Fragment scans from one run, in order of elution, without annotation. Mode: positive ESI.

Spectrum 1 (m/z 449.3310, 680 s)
59.0630 (100), 116.9696 (5), 195.0399 (36), 197.0492 (6), 253.1013 (22), 255.0893 (17), 255.1055 (6), 372.0615 (9), 388.9894 (18), 449.3243 (90)

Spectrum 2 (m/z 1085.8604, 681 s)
116.9690 (4), 195.0358 (83), 786.7567 (8), 1069.0166 (15), 1085.8533 (100)

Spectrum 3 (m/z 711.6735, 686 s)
59.0629 (39), 195.0358 (2), 369.3474 (10), 370.3553 (5), 439.3319 (2), 626.8384 (1), 649.9341 (3), 651.2913 (2), 651.4678 (1), 651.8461 (1), 652.4407 (1), 694.4711 (2), 709.2476 (2), 711.6716 (100)

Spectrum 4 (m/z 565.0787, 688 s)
195.0359 (26), 268.9493 (3), 310.9951 (5), 329.0070 (14), 353.0440 (3), 371.0534 (100), 565.0773 (12)

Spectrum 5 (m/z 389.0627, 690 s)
116.9681 (28), 134.9789 (5), 195.0359 (100), 371.0527 (21), 389.0640 (8)

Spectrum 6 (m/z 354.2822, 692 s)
59.0519 (10), 87.0457 (6), 101.0974 (3), 103.0762 (55), 163.1317 (7), 175.1329 (31), 195.0373 (3), 232.9831 (4), 269.0046 (3), 291.2716 (3), 294.0022 (4), 319.2608 (5), 337.2537 (5), 354.2845 (100)

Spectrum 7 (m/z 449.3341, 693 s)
59.0630 (82), 116.9685 (6), 195.0369 (14), 196.0418 (3), 197.0369 (3), 238.9994 (2), 253.0875 (5), 371.9566 (7), 373.0505 (4), 388.9756 (3), 449.3378 (100)

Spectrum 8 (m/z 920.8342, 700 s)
367.3327 (4), 369.3504 (17), 621.5662 (4), 623.5721 (94), 647.5742 (22), 649.5924 (4), 835.6633 (5), 920.8367 (100)

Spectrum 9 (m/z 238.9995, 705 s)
59.0528 (10), 80.9494 (3), 88.9359 (5), 105.0330 (25), 116.9674 (45), 117.9709 (6), 117.9758 (5), 153.9895 (3), 163.0749 (36), 180.9769 (12), 196.0390 (23), 197.0393 (38), 221.1670 (6), 238.9986 (100)

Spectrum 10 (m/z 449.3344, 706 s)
59.0631 (84), 116.9698 (3), 195.0358 (12), 196.0377 (6), 253.0980 (4), 254.0889 (5), 255.0869 (6), 255.1782 (4), 255.1871 (3), 329.0386 (3), 388.9420 (4), 388.9878 (9), 449.3347 (100)

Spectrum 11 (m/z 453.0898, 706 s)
217.0166 (30), 259.0631 (100), 453.0908 (33)

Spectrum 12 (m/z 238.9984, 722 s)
59.0522 (6), 77.0400 (4), 80.9485 (3), 105.0345 (21), 114.9523 (3), 116.9682 (48), 117.9715 (15), 118.9766 (4), 163.0748 (37), 180.9791 (9), 195.0367 (3), 196.0391 (15), 197.0407 (38), 238.9999 (100)

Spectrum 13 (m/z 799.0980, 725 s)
217.0173 (58), 411.0446 (100), 587.0622 (5), 605.0733 (32), 799.0989 (19)

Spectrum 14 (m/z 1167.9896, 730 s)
429.3717 (100), 445.3662 (36), 503.4192 (5), 1167.9922 (80)

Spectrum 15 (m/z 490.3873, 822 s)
83.0877 (7), 100.1127 (48), 116.9680 (8), 195.0350 (65), 196.0375 (30), 237.0824 (100), 238.0866 (93), 253.0868 (8), 295.1313 (5), 296.1394 (14), 432.1083 (10), 455.3209 (9), 473.3065 (8), 490.3875 (84)

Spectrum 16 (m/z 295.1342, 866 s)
116.9681 (54), 134.9785 (6), 195.0354 (99), 237.0823 (100), 295.1345 (4)

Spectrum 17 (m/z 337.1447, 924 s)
59.0629 (36), 195.0370 (7), 201.0449 (21), 216.9474 (6), 217.0153 (4), 232.9792 (6), 238.0842 (4), 277.0251 (16), 279.0931 (100), 337.1461 (37)

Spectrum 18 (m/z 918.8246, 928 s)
59.0626 (4), 613.8991 (1), 814.8652 (1), 823.4854 (1), 833.5806 (1), 918.8232 (100)

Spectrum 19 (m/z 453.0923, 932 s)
217.0173 (32), 259.0641 (100), 453.0903 (32)

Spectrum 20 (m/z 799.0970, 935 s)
217.0166 (62), 411.0439 (100), 587.0536 (6), 605.0704 (32), 799.0970 (17)

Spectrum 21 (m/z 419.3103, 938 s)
71.0873 (12), 85.1029 (10), 127.1478 (13), 149.0230 (72), 174.1297 (7), 195.0356 (19), 217.0180 (6), 275.1665 (17), 293.1819 (8), 299.0120 (7), 314.9857 (57), 358.9492 (12), 384.3222 (6), 419.3121 (100)

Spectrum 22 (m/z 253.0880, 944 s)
59.0633 (42), 116.9684 (71), 134.9784 (6), 195.0359 (100), 253.0889 (11)

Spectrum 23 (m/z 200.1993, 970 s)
54.9883 (6), 71.9535 (4), 98.9761 (100), 114.0921 (4), 140.0019 (13), 158.9959 (10), 159.0325 (7), 200.2008 (43)

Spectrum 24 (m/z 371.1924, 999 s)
59.0635 (28), 116.9681 (45), 134.9791 (5), 159.0164 (4), 195.0358 (100), 232.9824 (6), 268.2640 (5), 268.9501 (10), 293.0044 (6), 295.0015 (3), 310.9973 (13), 329.0069 (25), 353.0399 (10), 371.1946 (13)

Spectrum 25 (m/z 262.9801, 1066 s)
82.9990 (8), 98.9757 (4), 101.0091 (14), 101.9502 (7), 104.9927 (72), 143.0195 (12), 143.0552 (16), 161.0651 (4), 162.0064 (4), 180.9781 (10), 203.0767 (10), 203.1127 (6), 220.9693 (4), 262.9811 (100)

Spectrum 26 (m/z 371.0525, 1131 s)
59.0633 (85), 101.0603 (3), 116.9679 (31), 129.0544 (11), 146.8723 (3), 148.8884 (9), 195.0359 (60), 232.9820 (52), 250.9897 (24), 268.2592 (14), 268.9440 (3), 293.0036 (36), 311.0051 (13), 371.0531 (100)

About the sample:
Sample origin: Homo sapiens
Clinical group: bipolar disorder (type I)
Method: positive mode QTOF
Material: fasted plasma
Study: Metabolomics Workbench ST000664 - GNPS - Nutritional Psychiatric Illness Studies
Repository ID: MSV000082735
